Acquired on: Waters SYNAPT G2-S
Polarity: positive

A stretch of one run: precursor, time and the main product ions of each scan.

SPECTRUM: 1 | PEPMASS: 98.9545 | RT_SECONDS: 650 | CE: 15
#m/z,height
96.7327,1.000

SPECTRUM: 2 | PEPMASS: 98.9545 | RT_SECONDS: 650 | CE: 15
#m/z,height
77.6882,1.000

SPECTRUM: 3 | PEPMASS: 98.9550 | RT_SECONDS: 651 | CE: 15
#m/z,height
81.9520,0.409
81.9362,0.500
78.8378,0.568
72.1090,1.000
67.5456,0.590

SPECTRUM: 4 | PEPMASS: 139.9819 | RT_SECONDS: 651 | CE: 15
#m/z,height
98.9538,1.000

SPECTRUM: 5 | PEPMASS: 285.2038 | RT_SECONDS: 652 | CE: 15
#m/z,height
285.2041,1.000
275.2648,0.114
269.1850,0.058
269.0804,0.071
267.7343,0.060
262.7627,0.079
254.9227,0.073
253.1050,0.083
251.1738,0.073
242.1955,0.071
242.1299,0.085
242.0701,0.056
239.0158,0.062
235.1683,0.068
233.2750,0.050
216.0394,0.083
212.8707,0.137
202.8533,0.073
194.8129,0.060
184.9707,0.060
181.0265,0.073
176.8485,0.060
162.8675,0.083
155.9701,0.073
155.8493,0.064
155.0419,0.064
153.0014,0.087
144.0983,0.128
142.9112,0.084
131.9557,0.064
118.0998,0.137
113.0388,0.050
110.0572,0.052
93.1183,0.104
85.0210,0.066
51.9402,0.056

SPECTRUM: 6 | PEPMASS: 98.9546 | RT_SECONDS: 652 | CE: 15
#m/z,height
70.8181,1.000

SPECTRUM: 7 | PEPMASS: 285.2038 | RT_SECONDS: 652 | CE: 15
#m/z,height
285.2041,1.000
269.1180,0.027
267.0803,0.043
229.1425,0.154
226.9501,0.097
225.9704,0.025
225.0367,0.036
216.0304,0.027
211.0473,0.052
209.9512,0.027
205.0822,0.056
197.8787,0.068
196.0688,0.036
189.1228,0.054
186.0261,0.050
184.1038,0.059
182.0897,0.050
179.8655,0.063
178.0687,0.038
174.8555,0.034
170.0940,0.151
167.0751,0.030
163.0693,0.056
156.8871,0.039
147.0231,0.029
127.9975,0.036
122.0902,0.070
100.0697,0.027
85.0215,0.025
74.9301,0.029

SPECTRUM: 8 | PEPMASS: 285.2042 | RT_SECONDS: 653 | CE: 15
#m/z,height
285.2032,1.000
267.1214,0.088
263.8006,0.224
261.9630,0.136
253.0664,0.085
243.0582,0.162
239.0530,0.173
227.1963,0.184
226.8702,0.118
222.0367,0.147
218.1230,0.114
217.8792,0.228
216.1121,0.085
212.7987,0.221
210.8853,0.151
209.7805,0.096
209.0358,0.114
206.7782,0.085
201.0954,0.132
187.8714,0.195
185.0395,0.191
168.7917,0.191
161.8710,0.309
156.8871,0.180
140.0631,0.118
131.0319,0.107
127.1273,0.129
126.1440,0.151
118.9409,0.228
115.0509,0.136
112.8725,0.110
105.0292,0.114
98.8834,0.099
83.8936,0.239
63.0158,0.129
59.9789,0.118

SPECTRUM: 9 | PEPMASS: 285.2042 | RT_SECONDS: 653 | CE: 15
#m/z,height
285.2053,1.000
254.9960,0.085
253.0876,0.383
243.0739,0.243
243.0529,0.157
241.0841,0.136
241.0637,0.123
239.0537,0.094
238.0496,0.111
227.1367,0.153
225.8621,0.119
225.1213,0.081
213.9103,0.123
213.0334,0.136
211.0520,0.068
209.0410,0.098
195.0779,0.081
194.8638,0.123
189.0895,0.081
185.0912,0.106
184.0325,0.353
179.0820,0.132
178.0714,0.098
176.8552,0.170
174.8589,0.234
171.0967,0.106
159.1098,0.071
157.0898,0.123
157.0833,0.251
143.0690,0.149
130.0717,0.089
128.8866,0.077
128.0625,0.166
119.0781,0.102
117.9518,0.089
85.0204,0.157

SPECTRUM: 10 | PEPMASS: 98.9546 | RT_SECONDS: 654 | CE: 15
#m/z,height
89.8940,1.000
65.3818,0.385
65.1705,0.614

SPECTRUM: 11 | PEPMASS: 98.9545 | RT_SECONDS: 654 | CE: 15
#m/z,height
68.4247,1.000

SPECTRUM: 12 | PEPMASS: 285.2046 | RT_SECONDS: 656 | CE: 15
#m/z,height
285.2005,0.646
268.1708,0.143
268.0564,0.154
267.0803,0.191
242.0727,0.138
241.0666,1.000
239.0489,0.164
237.0388,0.254
226.0411,0.138
225.0731,0.196
225.0318,0.106
221.0380,0.138
217.8832,0.292
215.8860,0.297
214.0612,0.106
213.0349,0.816
212.9964,0.223
210.0464,0.090
204.8494,0.095
202.8941,0.239
196.0329,0.117
189.0643,0.244
185.8816,0.105
185.1135,0.138
184.0297,0.143
182.1053,0.228
181.0589,0.186
174.8595,0.201
158.0666,0.228
156.8844,0.186
144.8638,0.350
135.0212,0.095
119.0805,0.154
77.9267,0.095
76.9237,0.175
74.9311,0.143

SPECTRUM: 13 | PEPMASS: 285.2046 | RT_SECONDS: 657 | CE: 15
#m/z,height
268.0868,0.056
253.1584,0.063
253.0633,0.092
250.1286,0.123
243.0574,0.088
241.2573,0.088
241.0649,1.000
239.0866,0.120
238.0408,0.067
226.0470,0.225
217.0841,0.271
214.8879,0.067
214.0391,0.271
213.0339,0.569
213.0243,0.109
210.0422,0.067
199.1269,0.183
199.0735,0.187
197.0434,0.078
196.0231,0.088
187.7972,0.053
186.0368,0.081
184.0262,0.423
175.9354,0.116
167.0785,0.257
155.8640,0.074
152.9934,0.092
152.0573,0.095
150.0425,0.130
149.1283,0.081
131.0814,0.183
106.0292,0.247
99.0313,0.169
89.0673,0.078
85.0202,0.137
74.9297,0.247

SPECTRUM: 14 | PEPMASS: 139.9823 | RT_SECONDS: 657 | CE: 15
#m/z,height
57.9281,1.000

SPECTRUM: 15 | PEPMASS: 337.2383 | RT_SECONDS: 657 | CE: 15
#m/z,height
337.2386,0.997
310.0650,0.163
309.3758,0.192
279.1623,0.319
278.1736,0.248
249.0786,0.184
221.1543,0.192
217.0494,0.248
210.8449,0.142
205.8762,0.128
204.0821,0.248
201.0087,1.000
188.8795,0.255
155.8533,0.113
136.0867,0.121
123.0727,0.163
107.0807,0.106

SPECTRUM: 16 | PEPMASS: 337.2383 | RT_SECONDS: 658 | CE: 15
#m/z,height
337.2420,1.000
307.8941,0.066
280.7826,0.073
279.1427,0.059
275.8442,0.080
252.9086,0.118
249.0944,0.178
235.0694,0.268
227.0675,0.063
217.1232,0.101
208.8462,0.073
198.0417,0.091
197.8684,0.052
168.8718,0.087
157.0487,0.091
140.8699,0.080
138.9766,0.059
121.0796,0.115
111.0724,0.066
70.9502,0.115

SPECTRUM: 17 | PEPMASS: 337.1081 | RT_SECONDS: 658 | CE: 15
#m/z,height
337.1078,1.000
329.9121,0.159
324.9928,0.333
319.8526,0.201
317.9630,0.418
315.8263,0.196
307.6638,0.164
296.0897,0.222
276.8409,0.138
272.8443,0.476
270.3225,0.148
261.0338,0.227
258.0810,0.153
244.2575,0.185
242.0463,0.159
233.0514,0.339
229.0877,0.222
221.1128,0.153
213.1348,0.259
210.1332,0.222
208.9379,0.164
192.1004,0.286
188.0052,0.169
184.1543,0.307
174.9481,0.259
167.1520,0.222
151.0294,0.196
147.0432,0.143
135.8976,0.206
121.1311,0.233
107.0618,0.212
107.0413,0.190
78.0452,0.212
75.0109,0.148
65.9359,0.190
62.8978,0.138

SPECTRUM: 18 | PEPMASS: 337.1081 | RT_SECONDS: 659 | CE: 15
#m/z,height
337.1076,1.000
307.1337,0.057
294.0895,0.028
288.1961,0.025
237.0808,0.063
232.8048,0.079
226.8602,0.027
213.0746,0.051
200.0987,0.035
187.0007,0.041
143.0703,0.040
138.1208,0.041
135.1101,0.040
114.0852,0.067
109.8883,0.056
96.9306,0.027

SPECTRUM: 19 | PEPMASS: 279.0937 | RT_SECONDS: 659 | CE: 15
#m/z,height
279.0962,0.886
241.8802,0.024
241.0839,0.023
235.8387,0.039
235.1313,0.051
219.1141,0.027
213.8860,0.073
202.1523,0.033
202.0456,0.351
201.0424,1.000
197.0443,0.104
197.0240,0.064
195.8711,0.020
192.1194,0.044
185.1465,0.024
183.0305,0.132
179.0657,0.050
173.0508,0.075
173.0446,0.051
172.8593,0.079
171.0339,0.148
170.8656,0.038
163.0847,0.025
153.0643,0.048
152.0600,0.071
130.0644,0.081
129.0640,0.095
129.0581,0.020
128.0560,0.109
123.9981,0.023
121.0945,0.037
95.9154,0.019
94.9995,0.037
83.0497,0.020
77.0330,0.036
75.0196,0.045

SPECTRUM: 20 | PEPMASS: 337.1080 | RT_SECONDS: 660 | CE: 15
#m/z,height
337.1083,1.000
335.2467,0.109
332.0742,0.026
318.3953,0.040
314.3102,0.028
305.8402,0.032
291.0791,0.032
289.9660,0.046
284.0811,0.040
279.2639,0.030
254.0587,0.026
249.9217,0.033
241.8553,0.034
236.8253,0.032
231.1399,0.062
230.0912,0.032
226.0516,0.032
225.7760,0.045
219.2050,0.031
205.1846,0.027
203.7777,0.030
197.9064,0.032
188.8164,0.032
188.1140,0.030
187.0934,0.060
183.8577,0.030
170.2100,0.048
169.1139,0.034
169.0222,0.076
133.8410,0.031
121.8739,0.059
121.0992,0.064
87.8797,0.066
86.0535,0.040
79.9889,0.061
66.0878,0.028

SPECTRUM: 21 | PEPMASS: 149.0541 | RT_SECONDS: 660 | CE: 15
#m/z,height
149.0538,1.000
124.0689,0.299
111.0766,0.082
111.0727,0.218
106.0301,0.670
105.0262,0.520
77.0325,0.430
76.9359,0.150

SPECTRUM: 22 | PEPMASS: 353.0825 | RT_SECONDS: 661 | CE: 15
#m/z,height
328.2555,0.132
325.2119,1.000
313.1247,0.215
311.8172,0.141
287.0236,0.198
275.0165,0.132
274.8624,0.240
274.1021,0.264
273.0978,0.306
264.8630,0.132
262.8505,0.157
256.8372,0.231
253.0529,0.264
239.1393,0.182
208.8788,0.496
206.8374,0.223
195.0284,0.240
184.9739,0.231
180.0457,0.339
165.0479,0.182
164.8933,0.231
160.1176,0.239
157.0213,0.132
152.1869,0.240
146.9927,0.264
145.0451,0.141
142.0803,0.132
137.9626,0.281
136.0710,0.248
133.9743,0.339
115.9573,0.223
113.9562,0.256
113.0546,0.198
110.0529,0.149
107.0442,0.132
99.0726,0.182

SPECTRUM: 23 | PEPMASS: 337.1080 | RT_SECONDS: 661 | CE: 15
#m/z,height
337.1065,1.000
323.2281,0.012
304.2121,0.015
295.1577,0.015
280.0629,0.015
278.2092,0.019
266.0955,0.021
250.8429,0.070
248.8727,0.067
219.7968,0.012
197.9779,0.048
197.0832,0.024
191.0344,0.041
188.8374,0.014
183.1108,0.056
139.9834,0.037
136.9980,0.021
95.0792,0.012
82.0236,0.067
81.0454,0.012

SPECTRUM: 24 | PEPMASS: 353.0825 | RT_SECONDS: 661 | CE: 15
#m/z,height
325.2155,1.000
313.8135,0.103
311.9925,0.161
271.7911,0.092
255.1703,0.698
255.1656,0.384
254.8644,0.086
234.1397,0.115
200.8886,0.109
185.0123,0.226
185.0052,0.079
179.0838,0.190
179.0313,0.218
172.2139,0.195
164.8676,0.362
159.0960,0.103
151.9701,0.259
142.0822,0.224
110.0549,0.086
98.0894,0.236
91.0494,0.167
87.0376,0.230

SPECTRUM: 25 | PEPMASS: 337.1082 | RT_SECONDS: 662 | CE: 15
#m/z,height
337.1080,1.000
330.6572,0.038
328.1593,0.038
328.1132,0.089
322.0601,0.040
296.2950,0.086
281.1455,0.044
271.7501,0.060
269.9510,0.040
238.1989,0.058
232.0947,0.044
219.0659,0.100
213.8860,0.086
211.8674,0.042
209.1092,0.069
207.8908,0.089
204.0758,0.064
200.1017,0.078
199.7803,0.180
169.1190,0.044
169.0620,0.036
168.8719,0.044
156.0810,0.049
143.9741,0.047
141.9900,0.082
140.8882,0.058
132.9636,0.055
130.9199,0.076
129.1113,0.067
112.9052,0.036
104.9415,0.036
93.9606,0.066
89.8944,0.055
88.9814,0.091
83.9309,0.036
56.9112,0.056

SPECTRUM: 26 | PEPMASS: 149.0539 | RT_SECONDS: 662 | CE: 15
#m/z,height
149.0536,0.158
138.9766,0.093
135.0860,0.104
121.0207,0.519
114.0511,0.082
105.0259,1.000
102.0388,0.219
95.8672,0.076
81.0257,0.082
77.0306,0.295
72.8920,0.093

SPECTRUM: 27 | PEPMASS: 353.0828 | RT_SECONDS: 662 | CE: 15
#m/z,height
335.2743,0.295
335.0362,0.171
325.2150,0.924
316.1021,0.200
308.1660,0.238
303.1875,0.248
281.0437,0.457
276.0922,0.209
268.8170,0.162
255.8658,0.505
255.1686,0.962
233.1329,0.438
228.0166,0.257
200.1450,0.238
179.0430,0.667
179.0334,0.286
166.9976,0.181
165.8673,0.152
164.8681,0.200
146.0049,0.143
145.9479,0.267
143.0786,0.200
142.0791,0.390
136.8726,0.209
120.9683,0.162
120.8742,0.371
118.8845,0.419
113.0529,0.448
96.9306,0.312
55.0655,1.000

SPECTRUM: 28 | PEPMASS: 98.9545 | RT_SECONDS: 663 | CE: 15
#m/z,height
82.9796,1.000

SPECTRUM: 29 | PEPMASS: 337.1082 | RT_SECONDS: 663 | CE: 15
#m/z,height
337.1093,1.000
335.4107,0.064
251.1303,0.050
249.2844,0.173
241.0944,0.285
220.8300,0.050
213.1081,0.061
209.0327,0.067
197.1170,0.050
184.8608,0.154
173.8676,0.126
169.0307,0.073
164.8575,0.045
146.9733,0.059
127.9717,0.042
121.0259,0.092
109.0931,0.089
100.9517,0.042
71.0199,0.042

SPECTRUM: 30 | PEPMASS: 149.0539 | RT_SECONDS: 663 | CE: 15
#m/z,height
149.0536,0.301
105.0276,0.631
95.0525,0.290
93.0530,0.342
77.0306,1.000
